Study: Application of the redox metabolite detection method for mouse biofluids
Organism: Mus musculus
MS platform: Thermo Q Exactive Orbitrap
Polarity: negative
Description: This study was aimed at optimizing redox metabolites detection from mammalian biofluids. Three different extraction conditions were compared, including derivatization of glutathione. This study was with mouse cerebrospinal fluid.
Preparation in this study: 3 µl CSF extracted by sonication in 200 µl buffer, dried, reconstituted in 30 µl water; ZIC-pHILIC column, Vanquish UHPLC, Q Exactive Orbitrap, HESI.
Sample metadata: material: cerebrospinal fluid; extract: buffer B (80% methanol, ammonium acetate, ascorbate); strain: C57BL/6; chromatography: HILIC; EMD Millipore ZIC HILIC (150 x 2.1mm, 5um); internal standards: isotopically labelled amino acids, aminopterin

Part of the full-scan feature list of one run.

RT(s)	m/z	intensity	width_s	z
550	163.077	2.0e4	17	-
550	74.025	2.0e4	12	-
550	597.977	1.9e4	7	-
552	332.063	1.0e5	12	-
552	292.059	7.4e4	13	-
552	563.053	4.8e4	12	1
552	159.067	2.9e4	50	-
552	234.158	2.9e4	4	-
552	585.020	2.7e4	12	-
552	439.966	2.2e4	17	-
552	522.092	2.1e4	5	-
552	139.077	2.1e4	10	-
552	159.103	2.0e4	30	-
552	343.077	2.0e4	10	-
552	600.997	1.9e4	12	-
552	500.113	1.9e4	6	-
552	283.010	1.9e4	12	-
552	102.020	1.9e4	23	-
553	322.084	9.2e4	3	-
553	538.072	1.9e4	9	-
553	376.038	1.8e5	15	1
553	344.025	1.3e5	3	1
553	239.004	8.8e4	3	-
553	398.021	5.3e4	16	-
553	146.025	4.3e4	280	-
553	522.109	4.2e4	9	-
553	190.036	3.8e4	23	-
553	316.982	3.6e4	3	-
553	375.033	3.3e4	9	-
553	168.014	2.5e4	47	-
553	395.969	2.4e4	4	-
553	235.032	2.4e4	9	-
553	131.072	2.3e4	23	-
553	194.083	2.1e4	54	-
553	712.144	2.1e4	9	-
553	166.045	2.0e4	27	-
553	85.004	2.0e4	10	-
555	287.042	2.4e4	17	-
555	325.126	1.8e5	21	-
555	90.972	1.4e5	10	-
555	109.041	6.6e4	21	-
555	355.060	6.2e4	12	-
555	544.090	5.7e4	12	-
555	270.982	5.7e4	7	-
555	157.015	3.7e4	13	-
555	229.045	3.4e4	14	-
555	123.009	2.2e4	7	-
555	157.051	2.2e4	27	-
555	101.072	2.1e4	10	-
556	314.118	5.6e4	12	-
556	146.059	6.1e4	18	-
556	329.079	4.4e4	8	-
556	224.084	3.3e4	6	-
556	185.042	3.3e4	15	-
556	213.144	2.0e4	15	-
558	335.096	1.2e5	12	-
558	230.040	9.4e4	9	-
558	201.020	8.1e4	17	-
558	357.078	7.4e4	10	-
558	481.166	4.0e4	9	-
558	111.020	3.8e4	83	-
558	335.084	3.0e4	8	-
558	112.041	2.2e4	18	-
558	420.003	2.1e4	14	-
558	566.073	2.0e4	13	-
559	145.067	1.1e5	6	-
559	319.028	7.7e4	9	-
559	145.051	6.1e4	222	-
559	168.048	4.2e4	15	-
559	125.901	3.9e4	6	-
559	173.021	3.9e4	15	-
559	183.018	3.7e4	18	-
559	113.061	3.7e4	133	-
559	334.091	3.5e4	5	-
559	145.071	3.1e4	5	-
559	351.061	3.0e4	13	-
559	168.016	2.9e4	8	-
559	119.051	2.7e4	56	-
559	503.148	2.6e4	11	-
559	326.130	2.5e4	15	-
559	153.093	2.4e4	38	-
559	254.016	1.9e4	12	-
561	323.081	1.4e5	4	-
561	394.967	1.3e5	5	1
561	322.084	3.3e4	3	-
561	397.071	2.9e4	8	-
561	327.037	2.2e4	3	-
561	391.054	2.0e4	9	-
561	105.020	1.5e5	17	-
561	303.082	1.1e5	5	-
561	313.024	6.5e4	3	-
561	239.004	5.8e4	6	-
561	292.068	5.0e4	12	-
561	241.013	3.2e4	13	-
561	145.069	2.9e4	14	-
561	315.095	2.9e4	5	-
561	299.099	2.5e4	5	-
561	242.053	2.5e4	14	-
561	149.995	2.2e4	27	-
561	165.997	2.0e4	18	-
562	334.993	2.7e4	6	-
562	273.009	1.3e5	11	-
562	95.981	1.3e5	9	-
562	313.002	6.5e4	10	-
562	86.000	4.8e4	14	-
562	225.035	4.4e4	13	-
562	142.999	4.2e4	83	-
562	220.148	3.5e4	14	-
562	127.999	3.4e4	73	-
562	288.983	3.2e4	8	-
562	274.058	2.2e4	18	-
562	341.110	2.1e4	11	-
562	406.904	2.0e4	20	-
562	166.015	1.8e4	8	-
564	331.000	2.2e4	12	-
564	203.021	1.5e5	32	-
564	306.985	4.3e4	14	-
564	131.047	3.9e4	15	-
564	291.007	3.2e4	6	-
564	267.016	3.0e4	15	-
564	93.019	2.7e4	9	-
564	113.000	2.4e4	17	-
564	186.116	1.9e4	8	-
564	223.011	1.9e4	6	-
565	92.026	2.4e4	14	-
565	125.900	2.3e4	9	-
565	200.021	2.1e4	15	-
565	372.957	1.9e4	11	-
565	125.098	1.9e4	6	-
567	293.051	1.4e5	3	-
567	185.010	1.3e5	26	-
567	87.046	1.2e5	15	-
567	220.008	1.2e5	5	-
567	187.026	1.1e5	14	-
567	132.868	8.3e4	64	-
567	239.005	7.5e4	3	-
567	249.044	7.0e4	3	-
567	137.035	6.1e4	8	-
567	323.081	6.0e4	3	-
567	303.083	5.5e4	3	-
567	134.866	5.2e4	66	-
567	324.059	4.8e4	3	-
567	281.059	3.7e4	3	-
567	226.998	3.0e4	4	-
567	211.026	2.5e4	15	-
567	136.864	2.4e4	12	-
567	238.008	2.2e4	9	-
567	305.053	2.2e4	35	-
567	137.987	2.1e4	15	-
567	219.052	2.1e4	12	-
567	117.056	2.0e4	8	-
567	223.077	2.0e4	8	-
567	167.038	1.9e4	11	-
567	327.037	1.9e4	8	-
567	98.967	1.9e4	6	-
568	110.025	1.3e5	12	-
568	181.015	1.1e5	36	-
568	378.974	2.6e4	12	-
568	172.026	2.4e4	33	-
568	94.984	2.2e4	6	-
568	197.959	2.1e4	38	-
570	162.961	1.1e5	14	-
570	206.951	1.0e5	70	-
570	134.046	9.4e4	33	-
570	154.015	3.6e4	60	-
570	169.099	2.7e4	24	-
571	90.972	1.7e5	17	-
571	228.933	1.7e5	63	-
571	188.940	1.6e5	68	-
571	166.055	1.1e5	6	-
571	312.174	3.6e4	12	-
571	395.970	2.8e4	3	-
571	93.019	2.7e4	9	-
571	141.056	2.0e4	30	-
571	212.076	1.9e4	8	-
573	104.036	1.8e5	6	-
573	122.968	9.8e4	8	-
573	278.058	6.9e4	3	-
573	197.010	5.6e4	26	-
573	318.048	5.3e4	21	-
573	298.915	3.5e4	37	-
573	312.916	3.0e4	15	-
573	234.934	2.8e4	10	-
573	125.900	2.5e4	8	-
573	138.942	2.4e4	6	-
573	213.144	2.0e4	8	-
573	288.887	1.9e4	4	-
573	352.895	1.9e4	6	-
574	382.104	3.0e4	5	-
574	183.103	2.9e4	146	-
574	310.879	2.7e4	55	-
574	173.083	2.4e4	24	-
574	170.998	2.1e4	35	-
574	201.114	2.0e4	17	-
574	134.974	1.9e4	9	-
574	218.068	1.9e4	8	-
576	95.981	1.5e5	11	-
576	140.979	1.1e5	20	-
576	320.897	4.5e4	14	-
576	137.025	3.2e4	155	-
576	137.037	3.2e4	8	-
576	121.041	3.1e4	116	-
576	169.124	2.9e4	72	-
576	144.029	2.5e4	15	-
576	111.046	2.3e4	47	-
576	74.025	2.3e4	8	-
576	238.891	2.1e4	6	-
576	247.083	2.1e4	9	-
576	211.135	2.1e4	8	-
576	170.011	2.0e4	8	-
577	225.101	1.7e5	15	1
577	297.039	1.4e5	15	1
577	146.047	7.3e4	6	-
577	273.027	5.4e4	22	-
577	361.044	4.1e4	23	-
577	459.330	3.5e4	8	1
577	146.967	3.2e4	20	-
577	125.901	3.2e4	14	-
577	416.086	3.1e4	14	-
577	93.019	2.6e4	11	-
577	137.988	2.6e4	15	-
577	151.058	2.2e4	9	-
577	125.062	2.1e4	12	-
577	189.014	2.1e4	14	-
579	278.060	1.3e5	3	-
579	293.051	1.9e4	11	-
579	108.044	1.1e5	6	-
579	231.061	3.3e4	14	-
579	124.041	3.0e4	50	-
579	320.065	2.8e4	14	-
579	130.052	2.7e4	17	-
580	408.081	2.5e4	20	-
580	96.978	8.2e4	9	-
580	145.088	1.9e4	11	-
582	108.043	1.6e5	15	-
582	115.041	8.9e4	6	-
582	204.914	6.3e4	68	-
582	134.050	5.9e4	12	-
582	280.008	3.9e4	11	-
582	220.938	3.1e4	4	-
582	235.069	3.0e4	11	-
582	234.923	2.1e4	5	-
582	221.184	2.1e4	9	-
582	385.973	2.0e4	5	-
582	271.976	1.9e4	6	-
582	209.032	1.9e4	9	-
582	231.983	1.9e4	14	-
583	214.036	6.8e4	15	-
583	107.067	4.4e4	15	-
583	169.088	4.2e4	31	-
583	201.042	2.9e4	15	-
583	134.974	2.1e4	18	-
585	110.025	1.4e5	20	-
585	87.009	1.1e5	14	-
585	278.002	3.9e4	10	-
585	146.966	2.5e4	21	-
585	157.051	2.2e4	9	-
585	213.144	2.1e4	20	-
585	247.046	2.0e4	5	-
587	95.980	1.4e5	22	-
587	116.960	4.2e4	321	-
587	201.005	3.8e4	20	-
587	364.054	3.3e4	10	-
587	93.019	2.8e4	6	-
587	117.056	2.6e4	17	-
587	167.039	1.9e4	28	-
588	123.902	1.0e5	120	-
588	244.907	4.9e4	29	-
588	294.135	3.2e4	10	-
588	155.948	3.0e4	70	-
588	353.201	2.5e4	6	-
588	214.049	2.2e4	8	-
588	196.011	2.0e4	12	-
588	157.014	1.9e4	8	-
589	243.015	8.0e4	15	-
590	105.020	1.2e5	14	-
590	234.026	6.3e4	12	-
590	184.969	4.0e4	75	-
590	334.897	3.7e4	42	-
590	336.899	3.1e4	11	-
590	202.037	2.9e4	48	-
590	229.036	2.6e4	24	-
590	151.077	2.4e4	28	-
590	286.923	2.3e4	22	-
590	212.021	2.2e4	26	-
590	77.970	2.0e4	12	-
591	274.058	2.0e4	21	-
591	128.036	1.6e5	26	-
591	140.979	1.1e5	63	-
591	96.978	8.9e4	12	-
591	199.016	6.2e4	14	-
591	276.933	3.6e4	72	-
591	92.026	2.5e4	61	-
591	304.980	2.2e4	9	-
591	113.000	2.2e4	22	-
591	223.077	2.1e4	12	-
591	96.009	1.9e4	19	-
593	129.093	1.5e5	85	-
593	128.997	1.3e5	26	-
593	159.023	1.2e5	14	-
593	174.089	7.2e4	15	-
593	166.999	5.5e4	17	-
593	132.031	3.8e4	15	-
593	111.020	3.2e4	285	-
593	112.041	2.7e4	41	-
593	94.984	2.4e4	6	-
593	138.942	2.3e4	23	-
594	131.083	7.0e4	14	-
594	264.987	3.3e4	12	-
594	125.098	1.9e4	6	-
596	279.054	1.7e5	3	-
596	87.009	1.6e5	10	-
596	171.007	1.5e5	15	-
596	105.020	1.2e5	12	-
596	322.079	4.8e4	14	-
596	194.941	4.3e4	79	-
596	160.026	4.3e4	14	-
596	125.901	4.2e4	25	-
596	116.036	3.3e4	54	-
596	123.009	3.1e4	23	-
596	114.937	2.9e4	64	-
596	136.864	2.6e4	6	-
596	130.999	2.5e4	31	-
596	157.015	2.5e4	8	-
596	182.992	2.0e4	8	-
596	201.114	1.9e4	15	-
597	278.052	2.9e4	19	-
597	90.028	2.7e4	45	-
597	176.057	2.3e4	11	-
597	187.062	2.0e4	28	-
599	192.989	2.6e4	11	-
599	199.135	2.3e4	40	-
599	72.993	2.0e4	42	-
599	145.088	1.9e4	11	-
599	157.051	1.9e4	27	-
599	265.164	1.9e4	7	-
600	101.061	1.5e5	24	-
600	115.004	1.5e5	18	-
600	93.035	1.1e5	26	-
600	171.103	1.0e5	636	-
600	169.124	2.9e4	139	-
600	149.098	2.7e4	209	-
600	153.093	1.9e4	22	-
602	71.014	1.0e5	24	-
602	279.054	9.9e4	4	-
602	96.978	8.2e4	9	-
602	249.035	5.4e4	14	-
602	158.994	4.6e4	16	-
602	74.025	3.3e4	25	-
602	173.082	2.7e4	61	-
604	101.025	1.1e5	168	-
604	143.035	4.3e4	27	-
604	148.034	4.0e4	27	-
604	219.015	3.8e4	16	-
604	338.023	3.0e4	11	-
604	351.103	2.3e4	15	-
604	261.098	2.0e4	12	-
607	186.039	1.3e5	23	-
607	99.009	1.0e5	246	-
607	210.029	3.4e4	13	-
607	100.004	3.2e4	16	-
607	268.031	2.7e4	9	-
607	353.085	2.5e4	12	-
607	280.905	2.5e4	31	-
607	232.011	2.4e4	10	-
607	165.976	2.0e4	12	-
608	226.032	4.9e4	18	-
608	245.031	3.4e4	14	-
609	156.944	1.8e5	87	-
609	274.105	1.3e5	13	1
609	111.009	1.1e5	147	-
609	166.055	1.0e5	98	-
609	74.994	6.7e4	204	-
609	231.015	4.5e4	15	-
609	292.003	3.8e4	21	-
609	157.015	3.6e4	19	-
609	220.937	3.1e4	12	-
609	296.087	3.0e4	13	-
609	192.024	2.8e4	31	-
609	96.985	2.7e4	74	-
609	220.014	2.5e4	13	-
609	299.053	2.4e4	8	-
609	209.031	2.4e4	39	-
609	165.997	1.9e4	40	-
611	128.036	1.7e5	55	-
611	294.905	5.3e4	25	-
611	130.023	2.6e4	26	-
611	306.986	2.1e4	7	-
611	350.871	2.0e4	13	-
611	396.961	2.0e4	9	-
613	145.015	1.3e5	63	-
613	162.961	1.1e5	54	-
613	262.909	6.3e4	60	-
613	148.962	2.9e4	61	-
613	134.973	2.5e4	26	-
613	138.942	2.3e4	11	-
613	152.981	2.2e4	22	-
613	211.135	2.1e4	54	-
613	167.038	2.1e4	28	-
614	222.916	1.4e5	67	-
